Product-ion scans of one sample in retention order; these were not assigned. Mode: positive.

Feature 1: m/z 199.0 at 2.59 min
175.0 | 1.00,
157.0 | 0.97,
159.0 | 0.81,
177.0 | 0.73,
141.0 | 0.61,
139.0 | 0.59,
175.5 | 0.52,
115.1 | 0.46,
121.0 | 0.45,
118.5 | 0.41,
55.6 | 0.39,
78.9 | 0.39,
117.0 | 0.39,
64.9 | 0.38,
122.9 | 0.38,
139.9 | 0.36,
124.9 | 0.34,
115.0 | 0.33

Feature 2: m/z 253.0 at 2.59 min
234.9 | 1.00,
198.9 | 0.81,
216.9 | 0.40,
253.0 | 0.38,
195.9 | 0.27,
181.8 | 0.19,
203.9 | 0.18,
87.6 | 0.17,
158.4 | 0.16,
200.9 | 0.16,
132.9 | 0.16,
175.0 | 0.16,
232.9 | 0.15,
197.9 | 0.15,
235.0 | 0.15,
67.8 | 0.15,
230.7 | 0.14,
204.6 | 0.14

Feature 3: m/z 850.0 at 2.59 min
808.0 | 1.00,
809.0 | 0.36,
473.0 | 0.24,
164.6 | 0.23,
319.9 | 0.23,
754.2 | 0.23,
564.0 | 0.22,
808.1 | 0.22,
340.9 | 0.21,
322.9 | 0.20,
552.0 | 0.20,
808.2 | 0.20,
432.0 | 0.19,
544.0 | 0.19,
798.9 | 0.19,
329.0 | 0.18,
472.0 | 0.18,
810.0 | 0.17

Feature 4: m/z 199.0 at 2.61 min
157.0 | 1.00,
175.0 | 0.93,
134.9 | 0.49,
139.0 | 0.40,
176.0 | 0.39,
177.0 | 0.32,
73.5 | 0.28,
52.6 | 0.25,
141.0 | 0.24,
157.0 | 0.24,
168.9 | 0.24,
109.8 | 0.23,
122.5 | 0.22,
46.8 | 0.20,
135.9 | 0.20,
197.0 | 0.20,
152.6 | 0.20,
121.0 | 0.19

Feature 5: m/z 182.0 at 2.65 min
125.0 | 1.00,
134.0 | 0.73,
143.0 | 0.68,
134.5 | 0.40,
157.0 | 0.39,
171.0 | 0.33,
164.0 | 0.32,
114.0 | 0.32,
173.1 | 0.30,
116.0 | 0.28,
131.0 | 0.26,
144.0 | 0.26,
160.9 | 0.26,
175.0 | 0.26,
60.6 | 0.26,
125.5 | 0.26,
89.0 | 0.25,
98.0 | 0.25

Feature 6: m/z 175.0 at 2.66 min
157.0 | 1.00,
134.0 | 0.35,
149.0 | 0.33,
175.0 | 0.31,
139.0 | 0.29,
143.0 | 0.24,
98.5 | 0.22,
134.5 | 0.22,
116.0 | 0.22,
127.9 | 0.22,
55.9 | 0.21,
143.5 | 0.21,
122.9 | 0.21,
143.9 | 0.20,
116.9 | 0.20,
141.0 | 0.19,
121.0 | 0.19,
65.9 | 0.18

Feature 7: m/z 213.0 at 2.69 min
135.0 | 1.00,
134.0 | 0.89,
143.0 | 0.77,
125.5 | 0.62,
169.9 | 0.54,
155.0 | 0.53,
116.5 | 0.52,
209.0 | 0.50,
66.5 | 0.50,
143.0 | 0.50,
125.0 | 0.42,
173.0 | 0.42,
139.0 | 0.41,
65.5 | 0.41,
131.0 | 0.40,
136.0 | 0.40,
167.9 | 0.40,
198.9 | 0.40

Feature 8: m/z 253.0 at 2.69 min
234.9 | 1.00,
198.9 | 0.69,
180.9 | 0.52,
253.0 | 0.41,
216.9 | 0.41,
174.1 | 0.22,
135.1 | 0.22,
183.9 | 0.22,
164.4 | 0.21,
119.1 | 0.21,
122.7 | 0.21,
90.1 | 0.19,
164.5 | 0.19,
236.9 | 0.19,
202.6 | 0.19,
186.9 | 0.18,
231.4 | 0.18,
93.6 | 0.17

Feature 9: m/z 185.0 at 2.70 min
143.0 | 1.00,
134.0 | 0.63,
134.5 | 0.40,
135.0 | 0.36,
157.0 | 0.30,
125.0 | 0.30,
120.6 | 0.24,
107.0 | 0.23,
145.0 | 0.22,
98.0 | 0.21,
144.0 | 0.21,
149.4 | 0.21,
155.0 | 0.21,
99.0 | 0.19,
126.0 | 0.19,
138.9 | 0.18,
152.9 | 0.18,
98.0 | 0.18

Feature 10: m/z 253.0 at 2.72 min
234.9 | 1.00,
198.9 | 0.77,
216.9 | 0.37,
180.9 | 0.32,
253.0 | 0.28,
199.9 | 0.24,
217.9 | 0.23,
117.0 | 0.19,
236.0 | 0.17,
167.0 | 0.17,
239.9 | 0.17,
183.0 | 0.16,
184.9 | 0.15,
157.4 | 0.15,
237.0 | 0.15,
67.7 | 0.14,
158.9 | 0.13,
204.9 | 0.13

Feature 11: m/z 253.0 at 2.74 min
235.0 | 1.00,
216.9 | 0.64,
198.9 | 0.59,
180.9 | 0.26,
236.9 | 0.26,
173.1 | 0.22,
118.6 | 0.19,
62.7 | 0.18,
157.0 | 0.17,
199.4 | 0.17,
101.3 | 0.16,
231.5 | 0.16,
175.0 | 0.16,
196.9 | 0.16,
147.1 | 0.16,
192.0 | 0.15,
158.0 | 0.15,
167.9 | 0.15

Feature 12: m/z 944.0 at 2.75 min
944.0 | 1.00,
631.7 | 0.30,
612.0 | 0.26,
902.1 | 0.26,
944.2 | 0.26,
480.5 | 0.23,
914.8 | 0.23,
678.0 | 0.23,
836.6 | 0.23,
451.5 | 0.22,
944.1 | 0.22,
120.1 | 0.21,
498.5 | 0.21,
702.2 | 0.19,
454.0 | 0.18,
658.0 | 0.16,
934.9 | 0.15,
922.0 | 0.15

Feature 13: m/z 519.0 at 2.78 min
490.0 | 1.00,
203.2 | 0.46,
102.8 | 0.41,
290.9 | 0.40,
456.8 | 0.37,
293.0 | 0.36,
247.0 | 0.36,
241.9 | 0.34,
95.0 | 0.34,
428.8 | 0.33,
434.9 | 0.33,
267.9 | 0.32,
398.4 | 0.31,
176.0 | 0.30,
186.0 | 0.30,
291.5 | 0.29,
350.5 | 0.29,
380.9 | 0.29

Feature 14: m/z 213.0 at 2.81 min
134.0 | 1.00,
157.0 | 0.80,
125.0 | 0.72,
143.0 | 0.63,
98.0 | 0.43,
126.0 | 0.40,
134.9 | 0.38,
123.8 | 0.35,
116.0 | 0.33,
117.0 | 0.33,
209.0 | 0.33,
116.5 | 0.33,
153.0 | 0.31,
135.0 | 0.30,
194.9 | 0.30,
168.9 | 0.29,
136.9 | 0.29,
107.0 | 0.28

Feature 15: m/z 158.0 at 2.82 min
134.0 | 1.00,
116.0 | 0.78,
126.0 | 0.76,
134.9 | 0.66,
120.9 | 0.64,
143.0 | 0.61,
116.9 | 0.58,
107.0 | 0.42,
125.0 | 0.41,
98.0 | 0.36,
117.0 | 0.36,
136.9 | 0.36,
123.0 | 0.36,
89.0 | 0.34,
98.5 | 0.34,
120.9 | 0.33,
143.5 | 0.32,
89.5 | 0.31

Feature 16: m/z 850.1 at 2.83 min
808.0 | 1.00,
672.7 | 0.32,
655.7 | 0.25,
322.9 | 0.25,
544.0 | 0.24,
432.0 | 0.23,
518.8 | 0.22,
174.0 | 0.22,
176.0 | 0.20,
627.2 | 0.20,
808.1 | 0.20,
809.0 | 0.20,
706.7 | 0.19,
339.9 | 0.18,
349.0 | 0.18,
764.7 | 0.18,
584.0 | 0.18,
462.0 | 0.16

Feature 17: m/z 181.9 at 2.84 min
134.0 | 1.00,
116.0 | 0.91,
136.9 | 0.57,
107.0 | 0.55,
125.0 | 0.55,
135.0 | 0.53,
102.0 | 0.51,
98.0 | 0.49,
120.9 | 0.44,
96.0 | 0.43,
125.0 | 0.42,
100.9 | 0.38,
145.9 | 0.38,
104.9 | 0.38,
143.0 | 0.38,
90.5 | 0.37,
134.9 | 0.37,
139.0 | 0.34

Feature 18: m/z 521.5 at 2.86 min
95.0 | 1.00,
480.8 | 0.91,
369.0 | 0.83,
452.9 | 0.77,
434.0 | 0.75,
448.8 | 0.74,
156.5 | 0.68,
322.9 | 0.68,
155.7 | 0.66,
360.9 | 0.65,
243.9 | 0.63,
312.5 | 0.63,
329.9 | 0.63,
386.3 | 0.63,
166.0 | 0.62,
339.5 | 0.60,
137.1 | 0.58,
370.9 | 0.58

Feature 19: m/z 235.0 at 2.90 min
234.9 | 1.00,
198.9 | 0.90,
216.9 | 0.49,
150.9 | 0.37,
121.0 | 0.37,
208.9 | 0.34,
144.0 | 0.33,
139.0 | 0.33,
154.4 | 0.32,
211.9 | 0.32,
214.9 | 0.32,
95.7 | 0.31,
190.4 | 0.30,
222.9 | 0.30,
197.9 | 0.30,
148.2 | 0.29,
169.9 | 0.29,
178.9 | 0.29

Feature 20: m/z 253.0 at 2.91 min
235.0 | 1.00,
216.9 | 0.67,
198.9 | 0.53,
218.9 | 0.41,
200.9 | 0.33,
253.0 | 0.30,
236.9 | 0.28,
92.1 | 0.27,
118.6 | 0.27,
119.3 | 0.24,
180.9 | 0.23,
88.9 | 0.22,
164.5 | 0.22,
230.9 | 0.22,
239.9 | 0.22,
53.3 | 0.21,
204.9 | 0.20,
205.9 | 0.20

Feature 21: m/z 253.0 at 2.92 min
234.9 | 1.00,
216.9 | 0.70,
217.9 | 0.39,
199.9 | 0.33,
198.9 | 0.32,
143.0 | 0.26,
239.9 | 0.25,
59.3 | 0.24,
94.8 | 0.23,
194.5 | 0.23,
134.9 | 0.22,
205.5 | 0.22,
217.0 | 0.22,
59.1 | 0.21,
175.0 | 0.21,
183.9 | 0.21,
64.6 | 0.20,
192.9 | 0.20

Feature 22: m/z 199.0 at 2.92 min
175.0 | 1.00,
138.9 | 0.74,
159.0 | 0.62,
177.0 | 0.53,
157.0 | 0.45,
116.9 | 0.42,
141.0 | 0.40,
123.0 | 0.38,
190.8 | 0.31,
127.0 | 0.25,
176.0 | 0.25,
171.0 | 0.25,
198.9 | 0.23,
118.2 | 0.23,
157.6 | 0.23,
158.0 | 0.21,
195.0 | 0.20,
197.0 | 0.20

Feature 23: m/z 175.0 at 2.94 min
157.0 | 1.00,
139.0 | 0.70,
175.0 | 0.49,
134.9 | 0.40,
123.0 | 0.29,
141.0 | 0.28,
52.0 | 0.27,
116.0 | 0.27,
68.4 | 0.25,
138.5 | 0.23,
143.0 | 0.23,
159.0 | 0.23,
127.1 | 0.23,
131.1 | 0.23,
162.5 | 0.23,
98.0 | 0.22,
138.0 | 0.22,
68.2 | 0.22

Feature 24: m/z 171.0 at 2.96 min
125.0 | 1.00,
116.9 | 0.86,
125.5 | 0.65,
153.0 | 0.62,
147.2 | 0.60,
117.0 | 0.59,
143.0 | 0.59,
171.0 | 0.59,
107.5 | 0.58,
116.7 | 0.57,
111.0 | 0.56,
142.9 | 0.53,
134.0 | 0.52,
122.3 | 0.51,
74.1 | 0.49,
117.9 | 0.47,
134.9 | 0.37,
50.8 | 0.35

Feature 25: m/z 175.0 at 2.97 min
175.0 | 1.00,
157.0 | 0.87,
139.0 | 0.84,
148.9 | 0.49,
143.0 | 0.36,
134.0 | 0.35,
98.0 | 0.34,
50.9 | 0.32,
158.7 | 0.30,
116.5 | 0.28,
113.4 | 0.27,
125.0 | 0.25,
76.9 | 0.25,
140.9 | 0.25,
174.8 | 0.25,
120.9 | 0.24,
139.9 | 0.22,
56.1 | 0.19

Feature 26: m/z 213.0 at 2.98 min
134.0 | 1.00,
143.0 | 0.91,
116.0 | 0.44,
107.0 | 0.37,
124.9 | 0.31,
175.0 | 0.31,
89.0 | 0.28,
203.9 | 0.27,
173.0 | 0.27,
182.0 | 0.26,
127.9 | 0.25,
143.5 | 0.25,
131.4 | 0.25,
125.0 | 0.23,
123.8 | 0.22,
134.9 | 0.22,
134.5 | 0.22,
191.0 | 0.22

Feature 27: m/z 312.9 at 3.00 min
294.9 | 1.00,
312.9 | 0.50,
258.9 | 0.28,
276.9 | 0.26,
260.9 | 0.25,
254.9 | 0.25,
182.9 | 0.24,
296.9 | 0.24,
208.0 | 0.23,
313.0 | 0.22,
258.9 | 0.22,
295.9 | 0.22,
179.2 | 0.21,
243.4 | 0.21,
251.4 | 0.21,
192.9 | 0.21,
269.9 | 0.19,
124.6 | 0.19

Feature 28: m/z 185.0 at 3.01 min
134.0 | 1.00,
143.0 | 0.56,
134.9 | 0.31,
127.9 | 0.24,
74.5 | 0.20,
157.0 | 0.19,
133.1 | 0.18,
143.5 | 0.18,
125.0 | 0.18,
53.1 | 0.18,
126.0 | 0.17,
103.7 | 0.17,
133.9 | 0.17,
137.0 | 0.17,
175.0 | 0.17,
135.0 | 0.17,
141.1 | 0.17,
55.6 | 0.16

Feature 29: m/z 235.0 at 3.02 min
198.9 | 1.00,
216.9 | 0.46,
234.9 | 0.44,
129.7 | 0.26,
86.3 | 0.25,
159.1 | 0.23,
100.8 | 0.23,
150.9 | 0.22,
58.0 | 0.21,
160.9 | 0.21,
206.9 | 0.21,
180.9 | 0.20,
200.9 | 0.20,
221.9 | 0.20,
178.9 | 0.19,
192.9 | 0.19,
157.0 | 0.18,
157.0 | 0.18

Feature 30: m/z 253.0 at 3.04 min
234.9 | 1.00,
198.9 | 0.91,
216.9 | 0.78,
199.0 | 0.36,
200.9 | 0.36,
235.9 | 0.32,
253.0 | 0.32,
253.0 | 0.27,
237.0 | 0.26,
138.0 | 0.26,
62.9 | 0.26,
164.0 | 0.23,
170.9 | 0.23,
204.9 | 0.23,
236.9 | 0.23,
175.6 | 0.22,
58.1 | 0.21,
169.0 | 0.21

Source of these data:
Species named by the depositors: Actinomyces
Acquired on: maXis
Project: ICBG Stuffs Upload
